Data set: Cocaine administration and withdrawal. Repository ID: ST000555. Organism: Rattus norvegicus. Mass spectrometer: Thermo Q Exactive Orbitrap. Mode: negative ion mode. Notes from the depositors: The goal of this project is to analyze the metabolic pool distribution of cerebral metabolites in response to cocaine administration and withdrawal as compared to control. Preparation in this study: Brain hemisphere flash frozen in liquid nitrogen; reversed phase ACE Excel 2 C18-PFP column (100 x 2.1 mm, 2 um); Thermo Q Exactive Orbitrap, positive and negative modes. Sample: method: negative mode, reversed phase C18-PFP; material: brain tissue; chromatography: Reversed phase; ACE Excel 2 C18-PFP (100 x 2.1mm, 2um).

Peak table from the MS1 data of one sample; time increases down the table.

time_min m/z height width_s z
5.37 481.3 4.8e5 2 -
5.37 645.7 8.2e4 2 -
5.38 558.2 5.6e6 2 -
5.38 621.3 1.5e6 2 1
5.38 339.3 1.3e6 2 1
5.38 297.4 1.8e5 2 -
5.38 569.9 1.7e5 2 -
5.38 497.5 7.0e4 3 -
5.39 608.8 5.1e6 3 1
5.39 547.0 5.1e6 2 1
5.39 546.1 9.4e5 2 -
5.39 638.4 3.1e5 2 1
5.39 291.4 2.9e5 3 -
5.39 292.4 1.5e5 2 -
5.39 267.3 1.5e7 2 1
5.39 632.7 7.4e5 2 -
5.39 571.4 6.2e5 2 1
5.39 777.1 3.4e5 2 -
5.39 478.5 1.9e5 2 -
5.39 544.4 1.0e5 4 -
5.39 613.4 9.6e4 3 -
5.40 329.3 6.5e7 2 1
5.40 658.7 7.3e6 3 1
5.40 483.4 7.9e5 4 1
5.40 584.5 6.5e5 2 -
5.40 763.1 2.8e5 3 -
5.40 479.2 9.7e4 3 -
5.40 318.3 5.7e4 2 -
5.40 584.8 2.0e6 4 -
5.40 534.8 1.5e6 3 -
5.40 286.4 1.7e5 2 -
5.40 345.4 1.2e5 3 -
5.41 522.3 5.6e6 2 1
5.41 634.7 5.2e5 2 1
5.41 317.3 1.5e5 3 -
5.42 597.3 9.9e6 2 1
5.42 510.1 5.8e6 2 -
5.42 561.1 3.7e6 4 -
5.42 300.9 3.8e5 2 1
5.42 400.4 7.8e4 2 -
5.42 255.3 1.2e8 2 1
5.42 511.0 5.8e7 2 1
5.42 305.3 4.2e7 2 1
5.42 560.7 9.2e6 2 -
5.42 610.7 4.3e6 2 1
5.42 957.5 1.5e6 2 1
5.42 638.1 1.8e5 2 -
5.42 435.3 1.7e5 2 -
5.42 339.4 1.7e5 2 -
5.42 436.3 1.6e5 3 -
5.43 293.4 7.2e5 2 -
5.43 637.0 1.9e5 3 -
5.43 367.8 8.4e4 2 -
5.44 536.9 1.5e7 2 1
5.44 573.7 5.4e4 5 -
5.44 586.6 1.4e6 3 -
5.44 588.1 3.5e5 4 -
5.44 268.3 2.7e5 3 -
5.44 727.1 1.6e5 2 -
5.44 633.2 7.5e4 4 -
5.45 473.4 2.1e6 2 1
5.45 379.1 8.7e4 2 -
5.46 281.3 1.7e8 3 1
5.46 562.9 1.1e8 2 1
5.46 983.5 2.6e6 2 1
5.46 585.7 8.7e5 3 -
5.46 748.4 3.8e5 4 1
5.46 715.5 1.3e5 3 -
5.46 924.3 1.0e5 3 -
5.46 595.5 6.4e4 2 -
5.47 561.9 8.9e6 2 -
5.47 326.9 5.5e5 3 1
5.47 986.5 3.7e5 2 -
5.47 627.2 1.6e5 2 -
5.47 329.6 1.2e5 2 -
5.47 393.7 1.0e5 3 -
5.47 640.3 2.1e6 2 1
5.47 498.3 1.4e6 1 1
5.47 355.3 1.3e5 2 -
5.47 900.8 1.2e5 2 -
5.47 314.1 1.0e5 5 -
5.47 392.4 8.0e4 1 -
5.47 896.2 8.0e4 4 1
5.48 550.9 5.6e6 2 1
5.48 612.8 2.0e6 2 1
5.48 662.4 3.9e5 3 -
5.48 603.1 1.6e5 1 -
5.49 331.3 1.8e7 2 1
5.49 539.0 8.6e5 3 1
5.49 601.1 5.5e5 2 -
5.49 663.1 4.6e5 2 1
5.49 600.4 3.8e5 2 -
5.49 602.4 2.0e5 3 -
5.49 971.6 1.4e5 2 1
5.49 299.3 1.2e5 2 -
5.49 247.3 6.0e4 1 -
5.50 763.1 4.2e5 5 1
5.50 302.5 1.1e5 2 -
5.50 831.7 8.7e4 5 -
5.50 537.5 7.4e4 4 -
5.50 780.2 7.2e4 1 -
5.50 272.4 6.6e4 2 -
5.50 301.3 6.3e4 2 -
5.50 427.1 6.0e4 5 -
5.51 777.0 3.2e5 5 1
5.51 319.3 9.9e5 2 1
5.51 588.9 1.2e5 2 -
5.51 315.0 8.0e4 2 1
5.52 269.3 2.4e7 3 1
5.52 307.3 1.0e7 2 1
5.52 450.3 1.1e6 2 1
5.52 205.2 9.4e5 2 1
5.52 538.5 8.0e5 2 -
5.52 577.0 5.1e5 1 1
5.52 576.2 2.5e5 1 -
5.52 900.9 6.3e4 2 -
5.52 614.7 1.6e5 3 -
5.52 339.3 1.2e5 1 1
5.52 565.4 6.7e4 1 -
5.52 403.3 6.5e4 2 1
5.53 476.3 4.7e5 2 1
5.53 368.4 7.9e4 1 1
5.53 303.3 7.8e4 6 -
5.53 380.5 7.1e4 2 -
5.53 779.3 6.8e4 2 -
5.54 357.3 1.2e6 1 1
5.54 871.4 1.9e5 2 1
5.54 877.1 1.3e5 6 1
5.54 402.4 1.0e5 1 -
5.54 760.5 1.0e5 8 1
5.54 766.2 8.0e4 3 -
5.54 435.5 6.9e4 2 -
5.55 842.1 6.0e4 6 -
5.55 591.8 5.4e4 2 -
5.55 295.3 7.2e6 2 1
5.55 599.3 7.0e4 2 -
5.56 500.3 1.3e6 2 1
5.56 394.3 8.4e4 2 -
5.56 599.5 6.4e4 3 -
5.57 663.6 5.8e4 2 1
5.57 637.4 4.4e6 1 1
5.57 636.5 2.0e6 3 -
5.57 614.2 3.3e5 1 -
5.57 600.5 1.4e5 3 -
5.57 428.4 5.8e4 2 1
5.57 416.3 5.7e4 2 -
5.58 318.6 4.7e7 2 1
5.58 317.7 1.3e7 2 -
5.58 316.7 2.0e6 2 -
5.58 953.0 2.8e5 2 -
5.58 634.8 2.2e5 1 -
5.58 364.3 2.0e5 1 1
5.58 315.6 1.8e5 2 -
5.58 759.5 8.4e4 2 -
5.58 431.1 8.4e4 2 -
5.59 476.3 1.8e6 2 1
5.59 601.3 1.1e6 2 -
5.59 603.2 8.6e5 3 1
5.59 333.3 3.7e5 3 1
5.59 600.3 2.8e5 3 -
5.59 897.5 1.3e5 2 1
5.59 602.0 8.9e5 3 -
5.59 728.9 1.1e5 2 -
5.59 448.7 9.3e4 3 -
5.59 381.1 6.0e4 2 -
5.60 283.3 8.4e7 2 1
5.60 566.9 1.8e7 2 1
5.60 824.4 5.0e5 2 1
5.60 329.0 3.3e5 2 1
5.60 615.2 2.6e5 3 -
5.60 564.1 9.5e4 2 -
5.60 985.4 8.9e4 3 1
5.60 590.5 7.0e4 2 -
5.60 572.1 5.8e4 2 1
5.61 616.0 4.5e5 2 1
5.61 606.6 1.6e5 2 -
5.61 367.1 1.5e5 2 -
5.61 630.2 1.2e5 2 1
5.61 832.5 8.0e4 5 1
5.61 353.4 5.6e4 5 -
5.61 607.0 1.3e5 2 1
5.61 231.3 8.9e4 2 -
5.61 902.8 8.3e4 2 1
5.61 629.0 8.1e4 2 -
5.61 873.6 8.1e4 2 -
5.61 687.5 6.4e4 2 -
5.61 993.2 6.1e4 3 -
5.62 452.3 1.7e5 2 1
5.62 635.5 9.7e4 2 -
5.62 776.9 9.3e4 3 -
5.62 464.4 7.3e4 2 1
5.62 749.5 5.5e4 3 -
5.63 762.8 7.5e4 2 -
5.63 578.0 1.4e5 2 1
5.63 591.9 1.3e5 2 1
5.64 763.2 8.2e4 3 -
5.65 359.3 2.9e5 2 1
5.65 618.9 1.6e5 2 1
5.65 923.5 9.2e4 2 1
5.65 309.3 1.1e7 2 1
5.65 835.5 1.8e5 8 -
5.66 619.5 7.8e4 2 -
5.66 618.6 5.5e4 5 -
5.66 478.3 1.3e6 2 1
5.66 363.2 5.8e5 2 1
5.66 275.2 3.4e5 2 1
5.66 295.3 3.2e5 2 -
5.66 289.2 8.4e4 2 1
5.67 219.2 1.4e5 3 1
5.67 257.3 1.4e5 2 -
5.67 836.6 8.9e4 6 -
5.67 380.9 6.9e4 2 -
5.68 392.7 7.2e4 3 -
5.68 568.0 5.0e5 2 1
5.69 297.3 1.1e6 2 1
5.69 452.3 6.9e5 2 1
5.69 554.1 4.3e5 2 1
5.69 567.3 6.4e4 3 -
5.71 580.1 1.3e5 2 1
5.71 593.9 1.0e5 2 1
5.73 335.4 1.1e5 2 1
5.74 297.3 1.2e6 2 1
5.74 478.4 5.9e6 2 1
5.74 957.1 9.4e5 2 1
5.74 956.4 1.5e5 3 -
5.74 979.4 1.1e5 3 1
5.74 561.8 1.1e5 3 -
5.74 251.3 7.6e4 4 -
5.75 856.1 8.2e4 2 -
5.76 618.0 7.1e5 2 1
5.76 604.1 4.3e5 2 1
5.76 695.4 4.2e5 2 1
5.76 346.4 8.3e4 29 -
5.77 796.2 2.0e5 8 1
5.77 773.6 1.1e5 11 1
5.77 617.3 7.9e4 3 -
5.77 717.5 5.4e4 4 -
5.79 594.0 6.8e5 2 1
5.79 580.0 5.4e5 2 1
5.79 323.4 1.2e5 3 1
5.79 593.4 9.7e4 3 -
5.79 662.9 6.6e4 15 -
5.79 433.3 5.9e4 2 1
5.79 601.9 5.6e4 3 1
5.79 389.2 3.1e6 2 1
5.79 283.2 1.4e6 2 1
5.79 301.2 1.1e6 2 1
5.79 315.2 3.9e5 2 1
5.79 407.0 3.2e5 2 1
5.79 418.9 1.9e5 2 1
5.79 374.4 1.3e5 2 -
5.79 492.3 1.1e5 2 1
5.79 297.3 1.1e5 2 -
5.79 403.2 8.4e4 2 1
5.79 663.8 6.0e4 3 -
5.80 375.1 2.6e5 2 1
5.80 239.3 7.6e4 2 1
5.80 417.5 7.5e4 3 -
5.81 841.9 5.7e4 4 -
5.81 748.6 5.7e4 12 -
5.83 630.0 8.1e4 2 1
5.83 643.9 8.0e4 2 1
5.83 382.7 7.3e4 3 -
5.84 277.3 2.5e6 2 1
5.84 350.9 7.9e5 2 1
5.84 365.2 7.9e5 2 1
5.84 259.2 7.7e5 2 1
5.84 291.2 2.0e5 2 1
5.84 383.1 1.2e5 1 1
5.84 273.2 8.4e4 2 1
5.84 393.4 6.5e4 2 -
5.84 91.0 5.5e4 3 -
5.84 394.7 9.2e5 2 1
5.84 349.9 9.9e4 2 -
5.85 569.9 1.3e5 2 1
5.85 556.1 9.5e4 2 1
5.86 786.4 2.4e5 7 -
5.86 808.4 5.9e4 8 1
5.88 311.4 7.7e6 2 1
5.88 623.0 1.1e5 2 -
5.89 787.4 1.0e5 7 -
5.89 645.6 7.2e4 11 -
5.90 415.1 7.3e4 2 -
5.91 253.3 2.2e6 2 1
5.91 370.9 6.3e5 2 1
5.91 326.9 5.5e5 2 1
5.91 326.2 1.5e5 2 -
5.91 369.7 8.1e4 2 -
5.92 284.5 5.7e4 4 -
5.93 337.4 3.8e5 2 1
5.93 596.0 2.3e5 2 1
5.93 582.1 2.3e5 2 1
5.93 377.0 1.2e5 2 1
5.93 286.3 6.7e4 2 -
5.95 309.3 9.7e4 2 1
5.95 570.0 6.3e5 2 1
5.95 415.2 6.1e5 2 1
5.95 556.1 5.6e5 2 1
5.95 433.1 7.3e4 2 1
5.95 401.1 6.4e4 4 1
5.95 639.8 6.1e4 2 1
5.96 279.3 6.3e5 2 1
5.96 480.4 5.0e5 2 1
5.96 352.9 2.1e5 2 1
5.96 396.8 1.7e5 2 1
5.96 367.4 1.5e5 3 1
5.96 341.3 7.5e4 2 1
5.98 965.2 1.5e5 3 1
5.99 303.2 3.1e6 2 1
5.99 391.2 3.0e6 2 1
5.99 285.2 2.7e6 2 1
5.99 420.6 1.2e6 2 1
5.99 377.0 1.2e6 2 1
5.99 317.2 4.4e5 2 1
5.99 409.0 3.5e5 3 1
5.99 299.3 2.2e5 2 1
5.99 419.2 1.3e5 2 -
5.99 742.6 7.7e4 9 -
5.99 91.0 6.9e4 5 -
6.00 345.3 3.0e5 37 -
6.00 376.2 1.8e5 2 -
6.00 355.4 1.6e5 2 1
6.00 754.6 6.7e4 4 -
6.00 405.3 5.5e4 2 -
6.00 861.5 6.3e4 8 1
6.00 849.6 6.3e4 8 -
6.02 595.4 2.2e5 2 -
6.02 417.2 8.4e4 2 1
6.02 596.0 1.7e6 2 1
6.02 582.1 1.0e6 2 1
6.02 435.3 1.1e5 2 1
6.02 665.7 9.2e4 3 1
6.02 665.3 5.7e4 3 -
6.03 370.9 6.2e4 4 1
6.03 363.5 5.9e4 3 -
6.04 279.3 7.3e6 2 1
6.04 352.9 2.0e6 2 1
6.04 396.8 2.0e6 2 1
6.04 395.8 2.3e5 3 -
6.04 659.6 1.7e5 6 1
6.04 706.9 7.9e4 2 1
6.05 759.6 6.2e4 15 -
6.06 325.4 2.1e5 2 1
6.09 446.6 2.4e5 2 1
6.09 445.4 1.4e5 44 -
6.09 311.3 1.2e5 2 1
6.09 634.9 1.0e5 15 -
6.09 657.6 1.0e5 7 1
6.09 435.2 6.1e4 3 1
6.09 417.2 8.6e5 2 1
6.09 329.3 3.4e5 2 1
6.09 403.0 2.3e5 2 1
6.09 434.8 1.0e5 2 -
6.09 804.2 1.0e5 10 -
6.09 343.3 8.7e4 2 -
6.09 527.4 7.9e4 3 1
6.09 298.4 6.8e4 2 -
6.09 885.6 5.5e4 9 -
6.11 351.4 9.9e4 3 -
6.11 267.3 1.2e5 3 1
6.13 803.1 2.1e5 11 -
6.13 805.3 6.0e4 4 -
6.13 811.0 6.9e4 12 -
6.14 789.2 3.5e5 11 -
6.15 925.2 1.6e5 5 1
6.17 790.3 1.7e5 11 1
6.18 393.2 8.9e4 3 1
6.19 305.3 3.0e5 3 1
6.19 409.4 1.5e5 4 1
6.19 422.8 9.9e4 2 1
6.19 378.9 8.3e4 3 1
6.19 863.7 9.5e4 4 1
6.20 806.1 1.7e5 8 -
6.21 873.8 7.3e4 5 -
6.23 875.7 8.5e4 5 -
6.23 807.1 7.7e4 7 -
6.24 792.2 3.3e5 7 1
6.25 281.3 5.0e5 3 -
6.25 398.8 1.3e5 2 1
6.25 354.9 9.7e4 2 1
